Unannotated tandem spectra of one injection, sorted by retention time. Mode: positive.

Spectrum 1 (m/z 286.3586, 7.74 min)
{"productMz": [79.874, 100.849, 135.905, 173.986, 174.141, 207.035, 218.927, 220.943, 238.158, 258.912, 265.035, 265.933, 269.297, 281.179, 284.289], "height": [81, 78, 70, 74, 69, 65, 96, 81, 81, 91, 70, 85, 76, 100, 76]}

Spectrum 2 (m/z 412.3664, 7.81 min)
{"productMz": [95.086, 97.003, 199.108, 219.010, 230.914, 240.971, 293.683, 305.137, 334.245, 342.239, 369.074, 371.694, 376.317, 377.321, 377.878, 378.320, 379.338, 385.233], "height": [3, 4, 4, 3, 3, 4, 3, 3, 3, 3, 4, 4, 100, 19, 3, 6, 3, 3]}

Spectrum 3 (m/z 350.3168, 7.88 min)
{"productMz": [109.100, 149.002, 193.122, 204.941, 223.049, 231.138, 249.152, 281.884, 286.147, 295.196, 309.200, 334.328, 335.297, 342.187, 343.702, 347.259, 348.184, 348.260], "height": [44, 42, 47, 40, 38, 50, 38, 45, 44, 100, 37, 63, 76, 38, 36, 44, 39, 84]}

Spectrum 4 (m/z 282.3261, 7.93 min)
{"productMz": [95.086, 100.071, 111.113, 113.090, 135.117, 142.119, 151.138, 193.067, 198.182, 212.231, 226.969, 232.091, 239.145, 241.929, 247.241, 250.083, 265.252, 266.258], "height": [27, 68, 29, 29, 90, 51, 28, 29, 38, 29, 33, 28, 29, 28, 90, 28, 100, 70]}

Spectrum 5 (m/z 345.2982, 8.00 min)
{"productMz": [98.104, 100.072, 106.002, 135.054, 149.070, 181.155, 185.095, 209.122, 213.162, 235.128, 270.903, 274.182, 276.928, 286.130, 301.128, 320.900, 324.224, 342.880], "height": [81, 83, 78, 83, 84, 79, 83, 100, 83, 78, 90, 90, 86, 84, 81, 79, 93, 79]}

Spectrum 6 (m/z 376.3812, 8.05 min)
{"productMz": [54.008, 132.984, 183.984, 197.108, 220.941, 237.103, 258.157, 261.113, 263.117, 278.131, 313.146, 323.107, 325.684, 329.401, 335.213, 374.217, 374.250, 374.300], "height": [24, 18, 21, 20, 19, 19, 18, 23, 21, 29, 24, 18, 26, 18, 20, 21, 18, 100]}

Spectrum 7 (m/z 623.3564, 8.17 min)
{"productMz": [173.059, 347.205, 473.193, 473.773, 480.239, 491.200, 517.186, 529.222, 530.198, 545.215, 546.216, 565.251, 573.206, 574.215, 582.992, 605.235, 606.234, 621.374], "height": [46, 50, 49, 53, 50, 53, 57, 90, 63, 100, 56, 60, 97, 50, 50, 62, 53, 58]}

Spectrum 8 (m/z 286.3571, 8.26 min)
{"productMz": [62.035, 81.974, 113.128, 123.962, 156.109, 163.151, 170.919, 175.113, 175.144, 175.178, 179.147, 181.158, 189.116, 216.922, 220.938, 228.023, 246.124, 284.290], "height": [33, 29, 29, 33, 29, 35, 28, 38, 28, 28, 36, 38, 30, 30, 33, 29, 30, 100]}

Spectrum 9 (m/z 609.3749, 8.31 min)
{"productMz": [157.100, 334.869, 391.236, 419.736, 477.224, 485.234, 515.233, 521.254, 549.251, 550.257, 559.231, 560.243, 569.394, 570.392, 591.253, 592.256, 606.404, 606.892], "height": [56, 56, 60, 54, 60, 72, 68, 67, 72, 73, 100, 93, 61, 74, 77, 68, 61, 66]}

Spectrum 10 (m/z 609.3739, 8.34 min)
{"productMz": [105.074, 123.080, 125.091, 210.083, 303.215, 463.209, 466.233, 476.224, 515.244, 531.240, 532.247, 549.242, 550.255, 559.233, 587.387, 591.268, 594.255, 606.392], "height": [32, 33, 31, 35, 32, 32, 32, 34, 44, 100, 46, 36, 70, 32, 38, 50, 37, 37]}

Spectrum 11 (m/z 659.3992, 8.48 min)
{"productMz": [101.060, 159.117, 223.154, 226.976, 229.124, 247.206, 265.970, 339.287, 340.297, 467.152, 509.666, 520.642, 563.378, 583.248, 628.356, 639.305, 653.757, 656.268], "height": [27, 30, 23, 24, 25, 24, 23, 100, 25, 27, 23, 25, 24, 24, 24, 23, 25, 42]}

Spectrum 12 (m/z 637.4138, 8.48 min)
{"productMz": [147.116, 148.117, 163.013, 227.045, 239.049, 252.121, 267.091, 337.024, 339.035, 393.083, 394.085, 441.315, 469.115, 470.138, 525.177, 581.240, 582.240, 583.245], "height": [17, 16, 23, 27, 30, 16, 17, 100, 15, 62, 31, 15, 21, 18, 90, 77, 39, 21]}

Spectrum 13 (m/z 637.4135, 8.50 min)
{"productMz": [121.096, 147.118, 182.027, 227.045, 239.052, 337.023, 338.019, 351.100, 393.083, 394.092, 405.249, 471.130, 525.174, 565.288, 581.244, 582.245, 634.407, 635.907], "height": [13, 35, 12, 24, 21, 100, 21, 14, 50, 12, 12, 13, 29, 14, 88, 18, 22, 14]}

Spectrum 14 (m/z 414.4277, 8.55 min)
{"productMz": [77.979, 106.085, 158.961, 171.135, 214.180, 226.216, 227.196, 242.210, 243.220, 260.226, 270.242, 271.243, 272.278, 305.120, 341.210, 348.149, 388.903, 412.230], "height": [7, 12, 7, 7, 8, 16, 12, 33, 8, 7, 100, 13, 8, 8, 9, 6, 7, 7]}

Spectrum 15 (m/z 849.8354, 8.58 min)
{"productMz": [214.177, 242.212, 270.240, 271.241, 272.250, 436.338, 437.337, 438.348], "height": [3, 4, 25, 8, 3, 100, 28, 4]}

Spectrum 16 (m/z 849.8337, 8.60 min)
{"productMz": [214.176, 270.239, 436.337, 437.339, 438.343], "height": [9, 10, 100, 34, 4]}

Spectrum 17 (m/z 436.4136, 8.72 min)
{"productMz": [128.849, 191.076, 214.179, 220.935, 225.102, 242.209, 253.133, 270.243, 279.132, 284.118, 299.203, 376.058, 387.228, 392.727, 418.065, 433.435, 434.227, 434.480], "height": [21, 20, 100, 19, 20, 22, 17, 72, 19, 23, 17, 18, 30, 20, 19, 18, 29, 19]}

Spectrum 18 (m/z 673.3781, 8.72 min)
{"productMz": [165.990, 263.128, 273.152, 290.195, 331.091, 371.150, 417.252, 432.284, 467.105, 467.811, 513.199, 527.156, 552.221, 610.539, 612.980, 643.911, 656.272, 669.595], "height": [67, 65, 65, 65, 68, 87, 68, 68, 71, 70, 81, 68, 86, 70, 73, 100, 91, 79]}

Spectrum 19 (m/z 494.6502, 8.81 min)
{"productMz": [198.071, 220.968, 242.280, 269.003, 288.918, 293.077, 326.292, 362.925, 363.191, 397.807, 424.950, 427.748, 432.002, 445.942, 457.119, 476.107, 491.798, 492.306], "height": [48, 54, 100, 48, 88, 51, 58, 51, 55, 49, 49, 56, 57, 52, 51, 59, 57, 49]}

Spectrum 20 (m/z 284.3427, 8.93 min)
{"productMz": [102.091, 110.962, 126.105, 144.137, 154.128, 157.124, 159.991, 183.884, 189.787, 190.116, 201.907, 210.073, 233.160, 236.940, 261.934, 268.292, 282.135, 282.273], "height": [79, 98, 75, 94, 78, 75, 87, 76, 97, 73, 75, 87, 81, 84, 82, 100, 92, 81]}

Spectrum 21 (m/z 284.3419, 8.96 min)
{"productMz": [57.917, 102.086, 112.116, 116.105, 130.127, 137.096, 141.955, 171.116, 184.097, 187.941, 197.019, 200.205, 218.948, 241.169, 248.170, 257.256, 265.243, 282.001], "height": [70, 66, 66, 69, 87, 70, 70, 67, 91, 67, 72, 69, 87, 100, 66, 66, 69, 69]}

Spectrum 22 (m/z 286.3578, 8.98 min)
{"productMz": [146.959, 163.065, 203.122, 206.921, 216.046, 217.887, 220.932, 221.130, 224.106, 232.165, 248.135, 248.170, 254.128, 268.195, 268.300, 273.267, 284.292, 284.802], "height": [5, 7, 6, 5, 5, 5, 5, 6, 5, 5, 5, 6, 6, 7, 5, 6, 100, 5]}

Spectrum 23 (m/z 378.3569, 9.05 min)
{"productMz": [95.082, 179.178, 207.107, 225.117, 226.954, 239.084, 242.872, 277.189, 280.860, 313.887, 323.383, 331.218, 359.181, 359.261, 363.195, 363.824, 366.711, 376.249], "height": [55, 57, 63, 67, 63, 63, 55, 54, 63, 61, 58, 69, 66, 55, 67, 100, 63, 60]}

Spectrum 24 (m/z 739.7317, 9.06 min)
{"productMz": [133.066, 158.958, 303.084, 379.321, 381.294, 382.299, 383.307, 426.941, 449.178, 455.171, 467.133, 495.129, 496.133, 561.289, 580.778, 720.388, 723.142, 737.398], "height": [7, 8, 8, 7, 100, 33, 18, 7, 8, 8, 6, 14, 10, 7, 7, 7, 7, 9]}

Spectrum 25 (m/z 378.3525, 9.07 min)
{"productMz": [106.953, 133.082, 217.053, 224.049, 231.210, 243.940, 317.163, 339.163, 350.185, 361.311, 362.242], "height": [62, 60, 62, 63, 98, 62, 72, 68, 85, 68, 100]}

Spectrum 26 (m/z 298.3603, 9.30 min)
{"productMz": [66.074, 149.056, 193.009, 212.994, 226.002, 255.822, 256.263, 257.260, 258.277, 259.271, 266.993, 276.008], "height": [5, 4, 6, 5, 6, 5, 100, 17, 6, 5, 5, 4]}

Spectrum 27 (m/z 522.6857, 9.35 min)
{"productMz": [105.068, 168.102, 185.131, 186.012, 227.203, 236.170, 243.207, 270.312, 396.344, 405.093, 446.005, 455.848, 469.707, 483.900, 485.372, 498.322, 503.381, 519.328], "height": [44, 49, 44, 47, 55, 43, 51, 63, 100, 42, 46, 45, 43, 42, 69, 49, 67, 51]}

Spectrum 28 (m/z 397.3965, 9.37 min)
{"productMz": [193.125, 226.951, 231.080, 265.155, 267.113, 330.066, 345.979, 359.087, 371.145, 388.835, 397.398], "height": [89, 63, 73, 79, 82, 93, 77, 100, 77, 66, 68]}

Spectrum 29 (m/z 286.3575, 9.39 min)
{"productMz": [96.065, 107.966, 115.965, 156.175, 182.102, 201.893, 209.119, 220.934, 221.162, 221.915, 236.901, 240.159, 252.180, 260.076, 268.201, 268.297, 273.918, 284.292], "height": [27, 36, 33, 28, 37, 36, 31, 54, 36, 34, 35, 27, 36, 28, 41, 44, 41, 100]}

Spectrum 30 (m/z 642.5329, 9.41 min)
{"productMz": [90.975, 167.103, 167.131, 198.068, 226.951, 227.149, 242.842, 278.889, 388.997, 450.911, 476.203, 507.843, 559.237, 578.207, 631.938, 632.533, 639.923, 640.452], "height": [39, 33, 40, 39, 33, 33, 38, 37, 34, 35, 35, 37, 33, 33, 34, 45, 55, 100]}

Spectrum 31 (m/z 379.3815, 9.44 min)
{"productMz": [109.099, 128.949, 162.875, 166.050, 183.211, 195.991, 260.029, 272.042, 282.126, 286.064, 301.945, 327.931, 329.219, 342.299, 360.289, 363.336, 377.218, 377.806], "height": [64, 78, 100, 56, 53, 59, 53, 56, 52, 52, 79, 60, 58, 56, 62, 55, 56, 68]}

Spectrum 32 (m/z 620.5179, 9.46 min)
{"productMz": [204.040, 235.165, 241.105, 247.106, 270.109, 277.141, 289.096, 297.129, 323.273, 340.357, 341.129, 341.346, 343.090, 419.296, 554.759, 589.737, 618.438, 618.948], "height": [38, 47, 43, 47, 39, 53, 38, 37, 43, 45, 40, 44, 41, 56, 39, 47, 100, 69]}

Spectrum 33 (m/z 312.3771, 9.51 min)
{"productMz": [115.103, 140.102, 140.949, 144.975, 155.877, 177.167, 192.062, 201.834, 243.946, 249.919, 294.284, 301.263, 310.308], "height": [75, 85, 74, 75, 72, 89, 70, 72, 79, 77, 77, 100, 89]}

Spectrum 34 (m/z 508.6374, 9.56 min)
{"productMz": [130.115, 164.075, 201.178, 226.945, 242.215, 256.259, 257.307, 285.301, 300.873, 320.088, 349.177, 418.854, 462.419, 465.351, 469.358, 491.277, 506.265, 506.574], "height": [71, 74, 64, 66, 76, 69, 69, 73, 68, 74, 69, 79, 69, 73, 100, 66, 66, 79]}

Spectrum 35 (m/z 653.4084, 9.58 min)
{"productMz": [422.245, 448.273, 451.209, 465.227, 492.221, 503.239, 504.241, 521.287, 522.295, 537.254, 549.288, 550.286, 565.281, 566.292, 576.267, 593.271, 620.403, 635.286], "height": [39, 55, 33, 59, 30, 75, 43, 48, 34, 37, 85, 48, 61, 100, 53, 62, 34, 49]}

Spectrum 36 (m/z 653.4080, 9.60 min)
{"productMz": [420.227, 421.234, 422.246, 465.224, 467.243, 476.247, 503.241, 504.251, 549.286, 550.284, 566.289, 567.296, 575.256, 593.266, 594.277, 610.294, 620.896, 635.280], "height": [38, 39, 63, 62, 54, 38, 81, 58, 99, 60, 100, 85, 54, 77, 42, 35, 39, 84]}

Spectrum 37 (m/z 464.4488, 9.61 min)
{"productMz": [112.148, 158.954, 242.208, 242.277, 243.208, 244.218, 257.828, 270.240, 271.248, 287.327, 298.272, 344.400, 351.394, 354.857, 411.373, 423.318, 451.257, 461.330], "height": [14, 13, 93, 42, 33, 14, 14, 100, 21, 18, 66, 15, 13, 14, 13, 13, 16, 22]}

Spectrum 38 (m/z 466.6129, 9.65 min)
{"productMz": [137.103, 170.152, 201.964, 214.178, 215.178, 226.172, 242.212, 242.277, 243.210, 264.955, 270.180, 298.267, 311.066, 315.851, 319.743, 393.042, 464.206, 464.370], "height": [5, 7, 5, 24, 6, 5, 9, 5, 12, 4, 5, 28, 4, 4, 5, 4, 5, 100]}

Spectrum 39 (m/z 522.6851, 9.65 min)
{"productMz": [201.071, 204.102, 209.076, 252.876, 253.884, 270.317, 271.188, 271.313, 288.922, 304.078, 306.882, 321.025, 360.197, 385.171, 437.255, 494.105, 513.563, 514.888], "height": [67, 88, 77, 78, 73, 67, 65, 70, 73, 73, 67, 67, 75, 68, 78, 100, 65, 65]}

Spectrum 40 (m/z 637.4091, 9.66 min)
{"productMz": [158.966, 439.113, 460.211, 473.224, 475.206, 477.229, 485.229, 517.224, 523.247, 549.289, 559.268, 560.270, 561.274, 587.261, 619.284, 620.293, 633.409, 634.425], "height": [35, 17, 24, 20, 19, 22, 29, 22, 19, 34, 100, 43, 34, 49, 36, 45, 18, 36]}

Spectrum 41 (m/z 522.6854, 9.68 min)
{"productMz": [141.160, 142.014, 171.033, 191.175, 270.319, 351.178, 391.300, 393.844, 395.220, 399.313, 414.285, 464.369, 480.504, 489.788, 519.435, 519.557, 520.332, 520.582], "height": [40, 48, 38, 46, 100, 43, 35, 42, 52, 37, 48, 47, 41, 47, 47, 38, 41, 69]}

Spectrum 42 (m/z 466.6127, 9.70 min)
{"productMz": [65.990, 158.969, 213.242, 214.177, 240.268, 242.208, 242.285, 243.212, 244.983, 270.242, 270.318, 298.275, 334.953, 386.306, 451.364, 463.298, 463.778, 464.370], "height": [12, 11, 12, 18, 10, 12, 15, 10, 10, 19, 14, 11, 10, 10, 14, 13, 11, 100]}

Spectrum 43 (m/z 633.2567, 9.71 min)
{"productMz": [113.998, 158.963, 224.888, 226.945, 309.913, 338.158, 362.919, 430.916, 459.220, 499.269, 499.928, 503.262, 559.271, 560.274, 563.218, 587.266, 619.288, 622.558], "height": [13, 26, 14, 29, 16, 16, 15, 45, 16, 13, 15, 16, 100, 39, 13, 47, 55, 14]}

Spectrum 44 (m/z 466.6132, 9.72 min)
{"productMz": [98.976, 159.962, 184.885, 214.181, 215.182, 242.212, 243.214, 271.243, 286.981, 296.077, 302.820, 390.007, 415.255, 419.769, 442.746, 461.458, 463.508, 464.370], "height": [10, 10, 11, 18, 11, 13, 13, 13, 10, 15, 11, 11, 10, 10, 14, 10, 14, 100]}

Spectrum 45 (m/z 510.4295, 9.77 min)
{"productMz": [166.093, 202.094, 226.954, 257.257, 277.167, 298.307, 306.891, 312.803, 330.154, 354.112, 369.844, 373.205, 438.214, 444.725, 499.338, 508.363, 508.549, 508.871], "height": [9, 7, 10, 7, 8, 7, 7, 6, 7, 8, 7, 7, 7, 7, 7, 11, 100, 8]}

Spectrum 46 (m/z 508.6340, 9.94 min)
{"productMz": [155.081, 235.864, 256.257, 260.867, 284.294, 286.094, 289.938, 303.829, 310.098, 320.858, 334.166, 360.874, 374.885, 430.920, 445.476, 471.378, 474.724, 505.304], "height": [59, 62, 100, 62, 64, 62, 70, 58, 93, 58, 86, 59, 64, 68, 66, 59, 58, 61]}

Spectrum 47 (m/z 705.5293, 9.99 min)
{"productMz": [158.968, 226.949, 242.931, 268.149, 321.093, 362.925, 377.075, 409.100, 410.100, 427.109, 428.109, 429.111, 430.914, 498.887, 566.895, 629.398, 637.734, 702.453], "height": [15, 19, 8, 8, 8, 7, 21, 26, 13, 100, 10, 9, 9, 10, 10, 9, 8, 9]}

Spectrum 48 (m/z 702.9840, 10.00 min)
{"productMz": [158.961, 185.125, 202.128, 226.947, 331.083, 362.921, 365.112, 367.089, 377.072, 398.836, 409.097, 427.110, 428.106, 430.912, 432.838, 498.896, 566.876, 700.414], "height": [30, 16, 16, 58, 15, 24, 15, 46, 51, 15, 24, 100, 34, 41, 15, 22, 19, 16]}

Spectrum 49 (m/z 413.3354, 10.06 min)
{"productMz": [105.084, 143.148, 159.117, 171.005, 201.156, 219.173, 223.059, 266.152, 277.349, 343.898, 353.169, 370.843, 392.345, 395.382, 396.368, 410.471, 411.302, 411.469], "height": [20, 17, 17, 18, 19, 19, 19, 19, 19, 20, 18, 21, 22, 18, 18, 100, 33, 68]}

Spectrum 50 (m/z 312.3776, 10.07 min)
{"productMz": [104.116, 130.119, 153.058, 172.152, 187.009, 218.864, 243.934, 281.160, 310.306], "height": [56, 83, 69, 56, 91, 77, 72, 77, 100]}

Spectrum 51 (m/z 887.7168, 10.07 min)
{"productMz": [226.953, 413.264, 414.267, 415.272, 494.566, 495.298, 495.571, 496.303, 496.565, 496.599, 497.304, 531.232, 560.244, 591.256, 592.258, 608.256, 609.265, 885.582], "height": [23, 54, 14, 12, 73, 100, 71, 61, 10, 18, 10, 12, 13, 17, 16, 12, 27, 14]}

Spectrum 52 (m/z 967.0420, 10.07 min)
{"productMz": [226.948, 315.116, 352.111, 362.930, 364.930, 375.118, 422.897, 467.570, 474.316, 494.565, 495.297, 495.566, 496.299, 496.571, 497.310, 555.333, 561.244, 695.231], "height": [13, 10, 10, 10, 9, 9, 9, 10, 10, 100, 50, 62, 14, 16, 9, 10, 11, 9]}

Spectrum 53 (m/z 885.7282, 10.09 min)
{"productMz": [226.951, 362.919, 405.186, 413.264, 414.270, 494.567, 495.300, 495.567, 496.301, 496.571, 497.299, 531.237, 548.242, 559.226, 591.257, 592.267, 593.259, 881.566], "height": [10, 7, 6, 43, 12, 100, 100, 42, 34, 10, 9, 6, 12, 6, 28, 9, 7, 6]}

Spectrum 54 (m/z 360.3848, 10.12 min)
{"productMz": [145.095, 158.963, 226.947, 251.170, 252.124, 252.200, 285.848, 289.287, 319.160, 320.851, 342.240, 358.368, 360.383], "height": [28, 100, 80, 32, 34, 42, 34, 42, 35, 30, 37, 28, 42]}

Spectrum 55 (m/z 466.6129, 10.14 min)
{"productMz": [156.973, 172.076, 173.177, 183.187, 184.885, 195.122, 214.257, 242.283, 243.291, 247.231, 275.774, 412.304, 446.397, 449.422, 454.813, 463.393, 464.300, 465.112], "height": [77, 61, 64, 94, 62, 67, 74, 100, 61, 62, 79, 62, 70, 65, 74, 62, 65, 83]}

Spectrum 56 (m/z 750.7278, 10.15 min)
{"productMz": [189.021, 202.083, 226.965, 301.138, 302.149, 360.324, 410.406, 413.165, 413.266, 414.271, 415.272, 416.298, 465.438, 469.332, 709.383, 710.396, 711.384, 712.372], "height": [7, 4, 5, 21, 4, 4, 5, 4, 100, 33, 5, 5, 4, 4, 13, 6, 6, 4]}

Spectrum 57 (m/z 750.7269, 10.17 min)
{"productMz": [137.129, 156.970, 171.005, 189.015, 226.949, 301.140, 302.140, 334.945, 337.946, 362.929, 413.264, 414.268, 415.270, 494.570, 709.370, 710.383, 711.388, 748.426], "height": [4, 4, 4, 6, 4, 15, 4, 4, 4, 6, 100, 32, 10, 4, 9, 4, 5, 4]}

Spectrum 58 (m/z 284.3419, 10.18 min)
{"productMz": [51.960, 70.020, 77.055, 98.098, 107.081, 111.116, 126.125, 138.974, 182.193, 201.124, 201.175, 215.190, 257.729, 261.236, 265.253, 266.276, 269.810, 282.278], "height": [36, 39, 33, 39, 32, 37, 40, 35, 32, 33, 34, 37, 35, 40, 42, 100, 34, 46]}

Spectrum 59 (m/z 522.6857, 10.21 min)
{"productMz": [184.890, 187.080, 270.315, 342.914, 388.844, 407.830, 434.294, 452.384, 455.373, 493.341, 495.164, 503.288, 519.495, 519.903, 520.379, 520.491, 520.577, 521.088], "height": [38, 49, 100, 50, 57, 44, 41, 40, 44, 36, 35, 35, 43, 45, 35, 43, 80, 36]}

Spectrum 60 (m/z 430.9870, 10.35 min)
{"productMz": [158.926, 158.963, 158.999, 182.895, 184.886, 204.956, 205.044, 226.950, 227.954, 228.955, 320.857, 362.927, 390.281, 391.275, 429.297, 429.326], "height": [8, 11, 7, 9, 8, 8, 7, 100, 5, 8, 7, 7, 7, 12, 7, 13]}

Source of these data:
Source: Cyanobacteria
Acquired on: maXis
Preparation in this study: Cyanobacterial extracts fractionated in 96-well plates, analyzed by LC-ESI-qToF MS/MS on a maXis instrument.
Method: LC-ESI-qToF MS/MS, maXis
Data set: Cyanobacteria
Repository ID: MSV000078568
